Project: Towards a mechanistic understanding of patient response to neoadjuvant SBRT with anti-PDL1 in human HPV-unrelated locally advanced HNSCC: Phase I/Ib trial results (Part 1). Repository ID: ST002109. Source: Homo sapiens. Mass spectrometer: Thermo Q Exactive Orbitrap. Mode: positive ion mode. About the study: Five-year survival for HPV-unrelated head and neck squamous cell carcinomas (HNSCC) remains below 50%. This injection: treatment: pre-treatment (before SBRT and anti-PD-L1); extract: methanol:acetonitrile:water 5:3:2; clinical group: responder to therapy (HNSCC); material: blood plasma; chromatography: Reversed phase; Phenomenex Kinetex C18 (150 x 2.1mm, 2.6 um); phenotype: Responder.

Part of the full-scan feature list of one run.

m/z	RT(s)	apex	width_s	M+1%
731.605	117	1.5e5	7	-
330.264	117	1.1e5	2	-
136.076	117	8.5e4	5	-
757.620	117	8.1e4	8	57
810.595	117	7.9e4	9	-
471.176	117	7.7e4	2	-
209.117	117	7.5e4	2	-
456.332	117	7.4e4	1	-
382.271	117	6.8e4	7	-
580.360	117	6.8e4	6	-
534.295	117	6.3e4	7	-
787.662	117	6.3e4	9	-
329.270	117	6.3e4	6	-
146.118	117	5.8e4	5	-
478.292	117	5.6e4	3	-
631.239	117	5.6e4	1	-
185.117	117	5.5e4	3	-
769.554	117	5.5e4	9	-
166.026	117	5.0e4	5	-
120.081	117	4.8e4	4	-
268.263	117	4.8e4	3	-
142.050	117	4.8e4	4	-
673.527	117	3.6e4	5	-
207.174	117	3.5e4	5	-
178.991	117	3.0e4	3	-
131.534	117	2.3e5	12	-
790.558	117	1.6e5	9	44
759.636	117	1.3e5	7	-
255.206	117	1.2e5	3	-
251.128	117	8.2e4	3	-
269.138	117	4.2e4	2	-
83.040	118	1.9e5	1	-
757.556	118	1.0e5	12	-
664.454	118	5.0e4	3	-
125.060	118	4.1e4	2	-
256.263	118	3.8e4	4	-
141.066	118	3.5e4	3	-
302.214	118	1.0e5	3	-
776.607	118	9.2e4	10	-
301.285	118	7.8e4	2	-
223.096	118	7.7e4	4	-
227.200	118	7.5e4	8	-
814.626	118	4.8e4	7	-
211.133	118	4.7e4	5	-
197.117	118	4.1e4	5	-
717.588	118	2.9e4	5	-
294.227	118	2.9e4	2	-
83.082	118	1.4e5	4	-
181.086	118	6.1e4	2	-
128.043	118	2.8e4	4	-
83.041	119	1.7e5	1	-
227.164	119	9.7e4	3	-
209.154	119	7.1e4	3	-
123.117	119	6.2e4	8	-
706.537	119	5.4e4	6	-
155.143	119	5.2e4	6	-
179.143	119	4.6e4	5	-
145.170	119	4.1e4	3	-
342.779	119	3.8e4	4	-
100.051	119	3.5e4	5	-
214.180	119	2.9e5	2	16
502.292	119	1.5e5	7	27
400.196	119	1.3e5	3	-
240.232	119	1.2e5	4	-
151.112	119	1.0e5	4	-
750.591	119	9.7e4	7	-
633.255	119	7.3e4	2	-
722.558	119	6.5e4	8	-
386.289	119	5.7e4	3	-
133.101	119	5.6e4	4	-
731.539	119	5.1e4	7	-
272.258	119	4.3e4	2	-
108.081	119	4.1e4	5	-
183.149	119	4.1e4	2	-
205.086	119	3.0e4	5	-
156.065	119	2.8e4	3	-
226.012	119	2.7e4	3	-
166.086	119	1.5e5	3	-
146.980	119	1.3e5	13	-
295.226	119	9.1e4	3	-
203.091	119	6.9e4	2	-
458.347	119	6.3e4	2	-
156.042	119	3.6e4	6	-
87.081	119	3.3e4	4	-
363.035	119	2.9e4	3	-
299.061	119	2.7e4	2	-
343.285	120	1.8e5	5	47
83.040	120	1.6e5	2	-
277.128	120	1.3e5	2	-
331.247	120	1.0e5	2	-
322.186	120	9.5e4	2	-
689.558	120	7.1e4	5	-
524.370	120	5.5e4	4	-
770.565	120	5.1e4	5	-
90.508	120	3.9e4	6	-
608.391	120	3.4e4	6	-
752.557	120	3.2e4	6	-
173.078	120	3.0e4	2	-
160.097	120	2.9e4	1	-
356.279	120	2.8e5	2	-
756.553	120	2.5e5	9	-
812.615	120	2.1e5	5	58
763.593	120	1.8e5	9	-
83.081	120	1.5e5	3	-
768.552	120	1.0e5	9	-
678.469	120	7.7e4	3	-
744.552	120	6.9e4	9	-
365.159	120	6.7e4	2	-
754.536	120	6.5e4	6	-
313.237	120	6.4e4	3	-
804.550	120	6.3e4	6	-
163.112	120	6.3e4	2	-
89.069	120	4.6e4	3	-
783.632	120	4.4e4	7	-
649.249	120	4.1e4	3	-
811.602	120	4.1e4	6	-
448.305	120	4.0e4	2	-
141.983	120	3.1e4	3	-
789.615	120	1.5e5	10	-
254.248	120	1.2e5	4	-
546.356	120	1.1e5	6	40
788.545	120	1.1e5	9	-
730.537	120	1.0e5	11	-
816.574	120	7.6e4	5	-
342.277	120	6.9e4	8	-
217.104	120	4.7e4	4	-
197.165	120	4.6e4	5	-
796.619	120	4.4e4	7	-
190.050	120	4.0e4	5	-
510.355	120	3.7e4	4	-
157.122	120	3.3e4	4	-
824.563	120	3.2e4	3	-
775.567	120	3.0e4	6	-
163.075	121	5.7e4	2	-
230.248	121	1.8e5	2	-
239.127	121	3.9e4	2	-
811.277	121	3.2e4	1	-
151.061	122	1.5e4	4	-
526.292	122	2.0e5	4	36
454.292	122	1.2e5	3	24
83.040	122	1.2e5	3	-
273.253	122	6.7e4	2	-
191.164	122	5.6e4	2	-
85.068	122	5.1e4	3	-
285.123	122	4.9e4	1	-
250.178	122	4.7e4	1	-
193.159	122	4.1e4	3	-
229.180	122	4.0e4	2	-
805.554	122	3.4e4	2	-
740.521	122	3.0e4	5	-
175.148	122	2.6e4	3	-
338.341	122	2.6e4	2	-
134.060	122	2.1e4	8	-
478.196	122	2.0e4	1	-
724.526	122	1.9e4	3	-
139.075	122	1.8e4	4	-
394.295	122	1.0e5	2	26
358.295	122	5.6e4	2	-
233.110	122	5.4e4	2	-
478.292	122	5.4e4	5	-
387.180	122	2.7e4	2	-
121.101	122	2.3e4	4	-
83.076	122	2.3e4	2	-
277.201	122	2.2e4	3	-
766.537	122	2.1e4	4	-
120.048	122	2.0e4	4	-
137.096	122	1.8e4	3	-
583.254	122	1.8e4	2	-
111.044	122	1.8e4	3	-
797.623	122	1.5e4	3	-
707.539	122	1.5e4	3	-
256.263	122	1.5e4	3	-
719.570	122	1.3e4	2	-
109.065	123	4.0e4	3	-
177.164	123	3.9e4	2	-
195.174	123	3.7e4	1	-
247.096	123	3.1e4	8	-
330.246	123	2.6e4	2	-
279.093	123	2.8e5	2	17
370.295	123	2.5e5	2	21
269.258	123	9.2e4	4	15
432.310	123	5.7e4	3	30
597.364	123	4.6e4	3	-
82.639	123	4.5e4	3	-
595.348	123	3.7e4	1	-
224.067	123	3.0e4	3	-
105.111	123	2.9e4	11	-
180.102	123	1.7e4	3	-
483.327	123	1.6e4	4	-
337.014	123	1.4e4	3	-
107.071	123	1.1e4	4	-
255.206	123	9.4e3	3	-
526.264	124	4.6e4	3	-
463.232	124	4.5e4	2	-
192.138	124	3.7e4	3	-
209.117	124	2.9e4	2	-
197.153	124	2.6e4	2	-
357.279	124	1.9e4	3	-
836.601	124	1.7e4	3	-
269.138	124	1.3e4	2	-
239.200	124	1.0e4	3	-
450.321	124	1.1e5	3	26
251.127	124	1.0e5	2	11
268.263	124	4.9e4	5	-
547.218	124	1.9e4	2	-
83.041	124	5.1e4	3	-
302.305	124	3.8e4	3	-
396.310	125	5.6e4	3	25
327.008	125	5.5e4	2	-
329.005	125	5.1e4	2	-
311.185	125	2.9e4	2	-
331.002	125	1.7e4	2	-
145.985	125	9.9e3	6	-
258.279	125	9.8e3	2	-
194.154	125	9.6e3	5	-
329.316	125	9.5e3	2	-
85.029	125	8.5e3	2	-
283.238	126	3.0e4	2	-
393.285	126	2.8e4	2	-
387.192	126	2.8e4	3	-
376.259	126	2.0e4	2	-
270.315	126	2.0e4	2	-
177.054	127	2.4e4	3	-
446.326	127	2.0e4	3	-
438.196	127	1.6e4	4	-
432.237	127	2.6e5	3	26
286.143	127	2.4e5	2	19
460.269	127	2.3e5	3	30
225.196	127	5.5e4	5	-
453.167	127	3.4e4	3	24
90.977	127	3.3e4	2	-
295.190	127	3.1e4	2	-
172.169	127	2.9e4	2	-
300.289	127	2.7e4	2	-
282.279	127	2.5e4	6	-
122.925	127	1.7e4	13	-
488.300	127	1.5e4	2	-
85.068	127	1.5e4	2	-
223.096	127	1.0e4	3	-
120.081	127	8.7e3	6	-
134.096	127	8.0e3	5	-
174.128	127	7.9e3	5	-
195.138	127	7.6e3	4	-
299.149	127	6.6e3	3	-
255.195	127	5.9e3	3	-
422.326	128	1.6e5	3	25
119.086	128	3.5e4	4	-
233.078	128	1.2e4	4	-
129.139	128	1.1e4	6	-
213.196	128	7.7e3	2	-
342.336	128	5.6e3	4	-
226.180	128	4.7e3	4	-
197.165	128	1.0e4	2	-
179.106	128	8.2e3	3	-
372.310	129	1.6e5	3	23
304.299	129	6.1e4	3	22
437.193	129	4.2e4	5	-
281.138	129	1.9e4	5	-
417.217	129	1.6e4	4	-
137.132	129	9.3e3	4	-
799.541	129	6.3e3	3	-
212.201	129	1.3e5	3	14
161.132	130	6.1e4	3	-
472.342	130	1.8e4	3	-
258.279	130	1.2e4	2	-
798.536	130	1.0e4	11	-
251.102	130	7.9e3	3	-
398.326	130	1.7e5	3	26
302.232	130	1.2e4	3	-
149.060	130	1.0e4	2	-
285.206	130	9.3e3	3	-
115.070	130	6.1e3	4	-
312.159	131	1.3e4	2	-
256.299	131	1.1e5	4	18
448.341	132	1.5e5	3	32
170.096	132	7.9e3	10	-
195.101	132	1.5e4	3	-
391.108	132	5.9e3	2	-
357.278	133	1.4e4	2	-
614.180	133	5.3e3	2	-
616.176	134	8.8e4	10	38
281.164	134	4.0e4	4	22
474.357	134	3.2e4	2	-
298.346	134	2.1e4	2	-
386.326	134	1.9e4	3	-
475.361	134	1.9e4	2	-
446.324	134	1.6e4	3	-
684.163	134	1.1e4	8	-
296.294	134	7.9e3	12	-
746.602	134	7.5e3	4	-
112.896	136	1.3e4	13	-
74.061	136	2.5e5	7	-
125.071	136	7.5e4	6	9
119.082	136	7.3e3	6	-
103.087	136	7.2e3	8	-
269.107	136	7.2e3	4	-
118.123	136	6.2e3	5	-
267.172	137	5.2e4	3	-
85.068	137	1.7e4	7	-
186.087	137	8.8e3	7	-
429.088	137	7.9e3	5	-
196.091	137	5.6e3	5	-
669.176	137	1.4e4	42	-
82.638	137	1.3e4	11	-
198.107	137	1.0e4	10	-
450.357	137	1.2e5	3	24
431.315	137	1.5e4	2	-
232.985	137	1.4e4	5	-
235.169	137	1.3e4	3	-
356.070	137	1.2e4	17	-
412.342	137	1.2e4	3	-
696.649	137	1.2e4	4	-
830.564	137	9.7e3	5	-
766.535	137	7.9e3	2	-
100.113	137	7.7e3	5	-
134.045	137	7.5e3	4	-
190.108	137	7.4e3	5	-
163.075	138	1.6e4	2	-
253.227	138	2.1e4	3	-
200.201	138	1.0e4	5	-
73.077	138	9.8e3	7	-
368.425	138	8.3e3	14	-
136.022	139	8.2e3	10	-
399.250	139	1.7e4	2	-
272.258	139	1.0e4	5	-
182.081	139	7.2e3	2	-
122.084	140	5.9e3	3	-
216.088	140	7.0e3	3	-
105.045	141	8.4e3	6	-
149.023	141	8.6e4	3	-
476.373	141	4.8e4	2	-
332.331	141	3.3e4	4	-
301.141	141	2.3e4	2	-
190.050	141	2.3e4	3	-
205.086	141	2.2e4	2	-
279.159	141	8.6e4	2	22
124.076	141	1.1e4	15	-
85.062	141	8.6e3	8	-
160.080	141	7.2e3	8	-
238.130	142	1.3e5	89	-
224.067	142	1.5e4	27	-
374.098	142	1.4e4	35	-
538.149	142	1.1e4	18	-
169.108	142	8.9e3	5	-
170.117	142	8.8e3	10	-
180.065	142	8.4e3	10	-
189.113	142	8.0e3	3	-
114.043	142	8.0e3	2	-
611.166	142	1.4e4	12	51
299.061	142	1.2e4	15	-
248.059	142	9.2e3	8	-
184.957	142	8.0e3	8	-
207.033	142	7.8e3	7	-
103.087	142	7.5e3	4	-
103.956	142	6.8e3	8	-
67.030	143	5.2e3	4	-
264.090	143	2.6e4	12	-
797.584	143	1.6e4	2	-
136.076	143	1.5e4	5	-
531.407	143	1.4e4	2	-
192.088	143	1.2e4	5	-
744.552	143	1.1e4	9	-
750.590	143	1.1e4	12	-
192.124	143	9.5e3	3	-
136.082	143	7.0e3	9	-
147.056	143	6.9e3	4	-
448.339	143	3.9e4	2	-
696.649	143	1.3e4	12	-
228.232	143	7.8e3	6	-
111.044	143	7.0e3	6	-
253.216	143	6.7e3	4	-
83.487	144	1.1e4	3	-
130.098	144	6.9e3	5	-
281.051	144	9.7e3	13	-
120.081	144	8.5e3	7	-
128.042	144	7.1e3	4	-
104.107	145	2.7e5	5	5
118.065	145	1.0e4	23	-
182.081	145	8.3e3	3	-
220.083	145	8.0e3	7	-
159.084	145	7.0e3	3	-
136.112	145	8.6e3	2	-
326.378	145	2.6e4	3	-
122.084	145	7.8e3	4	-
160.097	146	1.4e4	29	-
118.069	147	3.3e4	32	-
83.040	147	3.1e4	10	-
108.081	147	2.6e4	3	-
284.331	147	2.1e4	4	-
85.068	147	2.1e4	8	-
112.896	147	2.0e4	4	-
73.077	147	1.8e4	4	-
299.079	147	1.6e4	33	-
771.570	147	1.5e4	17	-
101.108	147	1.5e4	7	-
119.082	147	1.4e4	13	-
122.925	147	1.3e4	4	-
110.084	147	1.2e4	18	-
813.618	147	1.2e4	9	-
192.101	147	1.1e4	11	-
